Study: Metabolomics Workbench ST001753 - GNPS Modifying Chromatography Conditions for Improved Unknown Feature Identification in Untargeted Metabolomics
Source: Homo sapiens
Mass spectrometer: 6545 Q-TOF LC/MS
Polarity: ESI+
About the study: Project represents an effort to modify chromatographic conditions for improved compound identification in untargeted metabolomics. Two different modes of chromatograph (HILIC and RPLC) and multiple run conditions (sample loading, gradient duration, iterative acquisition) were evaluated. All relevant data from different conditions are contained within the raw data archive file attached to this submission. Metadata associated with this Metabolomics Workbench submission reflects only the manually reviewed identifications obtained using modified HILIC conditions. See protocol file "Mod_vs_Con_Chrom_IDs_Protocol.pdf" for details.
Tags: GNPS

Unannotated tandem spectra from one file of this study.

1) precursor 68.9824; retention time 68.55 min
41.0387[371];
42.0347[1000]

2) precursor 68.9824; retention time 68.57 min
41.0381[561];
42.0335[1000]

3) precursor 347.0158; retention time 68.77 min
89.0579[612];
112.0951[59];
113.1044[863];
114.1073[260];
128.0021[290];
143.0268[51];
144.0082[370];
153.0086[203];
154.0099[111];
168.0334[163];
179.1357[147];
182.9859[219];
187.0542[299];
197.0355[1000];
198.0311[200];
199.0172[282];
199.0506[57];
213.0246[70];
215.0447[169];
241.0222[122];
243.0024[175];
257.0178[220];
259.0341[654];
287.1029[88];
298.3052[97];
303.0294[526];
303.1229[129]

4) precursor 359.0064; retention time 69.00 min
45.0452[61];
70.0652[30];
88.0742[38];
116.0714[31];
143.0797[254];
157.0952[45];
160.0600[191];
177.0876[226];
187.0694[32];
201.0885[86];
207.0969[39];
208.9910[35];
221.9747[26];
223.0018[27];
247.0896[419];
248.0906[28];
249.0932[49];
254.9945[162];
268.9516[27];
269.0098[255];
298.9849[662];
299.9897[67];
300.9964[30];
312.9982[468];
314.0055[27];
359.0064[1000]

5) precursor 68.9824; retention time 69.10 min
41.0026[137];
41.0394[394];
42.0340[1000]

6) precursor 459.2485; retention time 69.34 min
45.0451[1000];
58.9947[46];
73.0409[104];
73.9737[87];
99.0766[91];
135.0815[102];
251.1650[103];
415.2102[43];
441.8064[64]

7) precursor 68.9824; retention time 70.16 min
40.9886[849];
41.0134[45];
41.0385[753];
42.0339[1000]

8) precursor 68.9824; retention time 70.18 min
41.0388[221];
42.0345[1000]

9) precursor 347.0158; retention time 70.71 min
45.0444[573];
97.0630[533];
99.0142[154];
112.0841[274];
113.1083[428];
128.9874[43];
153.0105[907];
167.0223[183];
171.0577[484];
184.9925[135];
187.0527[582];
195.0196[516];
196.0295[75];
197.0354[296];
201.9710[212];
215.0458[1000];
257.0196[254];
258.0167[121];
259.0367[181];
286.0153[132];
298.3064[585];
298.9847[125];
303.0241[602];
328.3113[128];
328.9935[124];
347.0176[707]

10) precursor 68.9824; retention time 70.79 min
42.0328[1000];
60.1379[774]

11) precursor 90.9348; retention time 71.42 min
62.9288[1000];
65.0388[166]

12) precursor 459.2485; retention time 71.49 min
45.0449[1000];
72.9310[62];
97.0645[56];
100.1146[102];
119.0854[75];
214.1443[98];
219.1735[100];
269.1347[107]

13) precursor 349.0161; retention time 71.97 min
45.0458[142];
88.0406[116];
112.9775[68];
126.9780[67];
146.9745[54];
155.0111[115];
157.0262[144];
158.0298[58];
161.9710[190];
169.0287[127];
171.0422[337];
172.9833[76];
174.0069[63];
186.9977[152];
189.9664[93];
199.0345[81];
201.0132[145];
202.0231[81];
215.0314[1000];
230.9881[64];
231.9977[75];
233.0005[57];
233.0391[55];
246.0165[61];
259.0208[527];
261.0382[291];
305.0266[528];
349.0164[537]

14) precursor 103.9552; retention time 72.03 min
45.0343[1000];
60.0813[494];
77.0096[241]

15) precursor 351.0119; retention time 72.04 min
45.0327[83];
45.0454[134];
58.0637[60];
101.1048[172];
145.0057[78];
146.9600[80];
147.9698[111];
171.0202[162];
171.9945[112];
173.0377[582];
191.0117[137];
191.9637[133];
201.0307[87];
203.0072[70];
205.9756[147];
216.8851[77];
217.0272[1000];
218.0302[63];
233.0236[101];
235.0112[142];
245.0222[92];
247.0009[158];
259.0133[72];
261.0195[303];
263.0316[451];
307.0254[589];
333.2379[89];
351.0082[172]

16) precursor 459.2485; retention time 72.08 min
45.0456[1000];
46.0491[225];
84.0071[46];
119.0837[309];
123.0400[161];
147.0660[97];
170.1205[115];
177.1133[109];
328.9912[82];
372.9969[85];
383.0276[46];
402.2299[76];
418.9852[194]

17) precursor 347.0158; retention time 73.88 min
45.0431[158];
56.0220[156];
100.9543[58];
113.1078[966];
113.9863[66];
126.9823[195];
153.0091[258];
153.0573[123];
155.0247[89];
169.0421[355];
171.0558[110];
187.0536[1000];
194.9751[230];
195.0224[407];
197.0359[555];
197.1807[89];
199.0142[261];
213.0293[261];
215.0424[225];
241.0253[229];
244.0008[234];
259.0369[323];
260.0408[291];
285.0112[146];
286.0152[170];
299.3103[246];
303.0286[611];
347.0178[278]

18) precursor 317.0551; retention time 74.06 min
45.0452[119];
84.0360[32];
143.0574[49];
179.0749[32];
201.0420[23];
210.0592[45];
213.0422[143];
227.0594[20];
243.0512[170];
271.0484[500];
272.0485[33];
299.0420[289];
317.0539[1000]

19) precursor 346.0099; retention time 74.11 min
45.0441[56];
70.0633[56];
111.0871[60];
111.9720[104];
112.0993[1000];
113.1035[102];
127.0057[90];
140.0024[150];
168.0319[139];
169.0378[107];
170.9966[70];
171.0580[146];
186.0066[150];
186.0439[127];
187.0499[93];
196.0292[126];
199.0138[69];
212.0207[78];
213.0300[99];
215.0439[62];
223.9532[82];
243.0046[232];
258.0269[403];
259.0357[92];
298.3011[80];
302.0200[311];
303.0225[105];
346.0103[76]

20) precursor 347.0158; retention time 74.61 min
45.0455[119];
71.0874[434];
112.0991[262];
113.1025[104];
114.1093[294];
115.1211[153];
124.1176[272];
143.0826[433];
153.0067[175];
169.0366[195];
171.0176[160];
171.0546[128];
175.1100[267];
181.0071[147];
187.0517[1000];
195.0145[245];
197.0332[688];
211.0156[203];
212.0223[210];
215.0448[362];
241.0260[116];
257.0186[224];
259.0353[755];
267.1695[292];
285.0168[372];
303.0268[614];
327.0602[270];
328.3159[202]

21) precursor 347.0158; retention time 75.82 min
45.0460[444];
98.0652[173];
112.9922[62];
113.1059[969];
141.0127[45];
153.0074[361];
169.0378[127];
173.0545[237];
179.1032[110];
186.0407[275];
187.0516[245];
195.0239[194];
197.0359[425];
209.1134[264];
213.0296[458];
215.0486[521];
217.1231[71];
241.0220[166];
241.0553[59];
257.0162[192];
259.0352[1000];
271.0590[45];
285.0085[215];
301.0027[198];
302.0364[133];
303.0247[357];
347.0140[92]

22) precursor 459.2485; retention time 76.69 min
45.0453[1000];
119.0836[132];
236.2062[66];
361.0178[143];
376.8239[52];
392.7267[96];
415.2439[46]

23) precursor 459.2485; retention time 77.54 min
45.0459[1000];
119.0852[124];
122.0665[104];
135.0793[52];
140.0800[79];
262.8873[47];
361.0181[55];
379.0164[79];
441.3315[43]

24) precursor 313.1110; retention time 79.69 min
71.0485[143];
91.0541[187];
99.0564[198];
113.0563[163];
123.0536[35];
129.0904[139];
151.1434[143];
152.0784[177];
181.0793[124];
181.1165[15];
182.0379[204];
201.0876[112];
211.1177[49];
223.2030[20];
228.1225[179];
228.1557[18];
231.1762[125];
255.1053[240];
255.1429[24];
255.1682[10];
270.0976[15];
271.1604[96];
313.1095[1000]

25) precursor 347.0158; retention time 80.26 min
45.0438[154];
113.1065[610];
143.9706[190];
153.0087[152];
153.0540[77];
169.0371[262];
171.0538[41];
187.0532[1000];
197.0346[269];
213.0149[106];
215.0463[396];
243.0027[81];
244.0070[58];
258.0346[66];
259.0393[895];
285.0173[55];
298.3032[93];
303.0239[794];
347.0141[337]

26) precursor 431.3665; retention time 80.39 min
45.0453[1000];
89.0620[111];
119.0863[130];
133.0633[48];
133.0871[44];
135.0792[56];
158.0862[44]

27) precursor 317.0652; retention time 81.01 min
104.1074[53];
110.0210[42];
149.0784[67];
182.0399[92];
183.0429[112];
213.0470[210];
241.0627[104];
243.0545[99];
259.0757[93];
271.0494[1000];
272.0504[79];
299.0436[155];
300.0870[47]

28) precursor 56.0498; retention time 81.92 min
40.0193[113];
41.0266[1000];
54.0346[117];
56.0500[795]

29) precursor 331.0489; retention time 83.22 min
57.0699[497];
70.0632[212];
71.0842[333];
75.0421[252];
106.0851[1000];
200.9886[104];
247.2036[445];
271.2074[132];
296.7758[106];
331.0515[619]

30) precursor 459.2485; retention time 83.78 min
45.0446[1000];
119.0870[667];
120.0891[48];
136.0452[96];
186.1526[219];
198.0806[81];
244.1864[46];
335.2193[117];
347.1745[212];
391.9763[164];
403.2055[103];
413.8097[283];
415.2010[91]

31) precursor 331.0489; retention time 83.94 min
53.9394[379];
57.0688[735];
81.0701[1000];
98.9835[811];
148.0869[166];
151.0727[367];
211.1053[301];
269.0394[542];
313.3244[174];
331.0521[285]

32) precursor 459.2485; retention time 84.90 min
45.0453[1000];
119.0839[269];
123.0407[49];
459.2507[178]

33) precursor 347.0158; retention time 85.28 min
112.0991[73];
113.1061[324];
116.1234[41];
136.0577[74];
153.0118[240];
153.9963[155];
171.0571[115];
187.0520[1000];
195.0204[217];
197.0393[58];
198.0394[134];
213.0289[50];
215.0474[145];
231.0080[71];
240.0249[55];
241.0129[53];
259.0354[141];
285.0199[226];
303.0249[272];
328.9990[96]

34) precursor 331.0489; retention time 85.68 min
45.0442[312];
85.0991[501];
88.0749[259];
93.0687[337];
102.0902[758];
106.0844[524];
113.0577[669];
120.0122[437];
127.9998[570];
138.0223[66];
155.0894[153];
163.0509[312];
165.0285[112];
181.0650[358];
183.0428[114];
195.0416[335];
202.1346[281];
207.0444[535];
225.0212[368];
225.0541[668];
225.1301[190];
243.0594[284];
251.0334[764];
269.0421[914];
270.1651[70];
287.0528[1000];
287.0857[108];
287.3152[42]

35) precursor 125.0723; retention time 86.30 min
42.0341[1000];
43.0297[216];
83.0579[218];
84.0431[925];
108.0670[235];
125.0712[887]

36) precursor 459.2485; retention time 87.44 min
45.0454[1000];
46.0482[64];
119.0835[464];
133.0665[184];
173.0940[71];
281.1438[87]

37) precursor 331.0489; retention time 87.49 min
45.0445[286];
81.0708[191];
83.9773[150];
128.0001[114];
140.9136[102];
155.0123[165];
162.0372[152];
163.0533[315];
168.0157[180];
179.0455[319];
181.0682[128];
183.0434[170];
195.0397[346];
198.0056[363];
207.0454[870];
215.0749[94];
224.1571[63];
225.0535[496];
225.0673[417];
225.1822[154];
243.0619[305];
251.0299[251];
252.0356[159];
269.0438[1000];
270.0534[127];
271.3287[479];
287.0554[544];
312.3203[357]

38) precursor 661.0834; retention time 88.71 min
266.9975[22];
313.2063[17];
315.0772[131];
316.0708[10];
349.6538[9];
368.9996[229];
369.7369[12];
470.0296[45];
491.5601[15];
528.0391[21];
561.2451[32];
652.8771[20];
661.0828[1000]

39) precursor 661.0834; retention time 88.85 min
70.0643[31];
209.0710[49];
231.0804[19];
293.0909[10];
315.0810[16];
324.9979[13];
367.0513[33];
367.9851[10];
368.9679[14];
368.9969[187];
369.7146[8];
470.0349[9];
528.0395[30];
594.7733[46];
617.4717[12];
656.4177[17];
661.0830[1000]

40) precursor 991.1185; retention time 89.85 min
139.0746[35];
161.0626[43];
293.0952[498];
294.0984[44];
325.2724[41];
699.0272[535];
699.5336[24];
700.0283[111];
845.0648[109];
991.1166[1000]

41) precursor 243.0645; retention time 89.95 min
56.9645[92];
66.9855[48];
81.9951[41];
84.0116[327];
84.9602[201];
109.9882[57];
110.0257[74];
112.0089[209];
126.0226[74];
128.0017[1000];
136.0054[56];
146.0066[50];
153.0334[102];
169.0613[94];
171.0189[44];
172.0164[61];
185.0580[72];
186.1086[67];
187.0960[40];
199.0117[97];
213.0517[81];
215.0661[112]

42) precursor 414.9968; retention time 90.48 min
45.0453[135];
46.0652[108];
119.0845[423];
135.0788[60];
196.9440[42];
241.9595[70];
278.9950[83];
281.0110[764];
304.9936[64];
308.9725[267];
325.0030[273];
368.9898[1000];
369.9895[161];
411.0132[48];
414.9990[406]

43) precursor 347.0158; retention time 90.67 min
112.0987[60];
113.1058[1000];
115.9759[277];
142.0980[96];
142.9879[163];
143.9736[262];
153.0103[61];
169.0385[359];
183.9851[187];
185.0330[157];
187.0510[570];
197.0354[447];
198.0357[51];
198.1340[48];
199.0136[173];
213.0322[174];
213.8334[54];
215.0433[656];
241.0292[161];
243.0066[155];
257.0152[150];
259.0353[509];
274.2566[151];
285.0139[157];
303.0268[798];
329.3199[49];
347.0180[681]

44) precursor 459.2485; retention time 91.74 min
45.0455[1000];
87.0425[129];
119.0840[109];
186.1535[53];
281.1317[143];
416.2036[120]

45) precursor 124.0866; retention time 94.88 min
42.0343[557];
67.0189[86];
69.0462[39];
83.0591[249];
96.0423[52];
107.0557[115];
124.0870[1000]

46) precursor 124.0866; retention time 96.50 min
42.0342[491];
65.0392[60];
66.0303[42];
82.0492[42];
83.0599[759];
107.0626[92];
124.0852[1000]

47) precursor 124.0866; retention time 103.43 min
42.0345[762];
59.0614[101];
83.0605[771];
83.0961[35];
106.0636[80];
107.0610[329];
124.0884[1000]

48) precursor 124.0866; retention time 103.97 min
42.0341[478];
83.0603[1000];
107.0578[133];
124.0841[599]

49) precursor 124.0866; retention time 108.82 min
42.0343[242];
83.0608[317];
107.0605[87];
124.0852[1000]

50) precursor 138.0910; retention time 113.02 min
79.0544[231];
79.0955[10];
81.9347[141];
93.0675[35];
93.0934[48];
95.0744[43];
97.0721[29];
103.0522[72];
121.0874[181];
138.0896[1000]

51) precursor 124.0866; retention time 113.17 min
42.0345[665];
83.0611[1000];
124.0843[512]
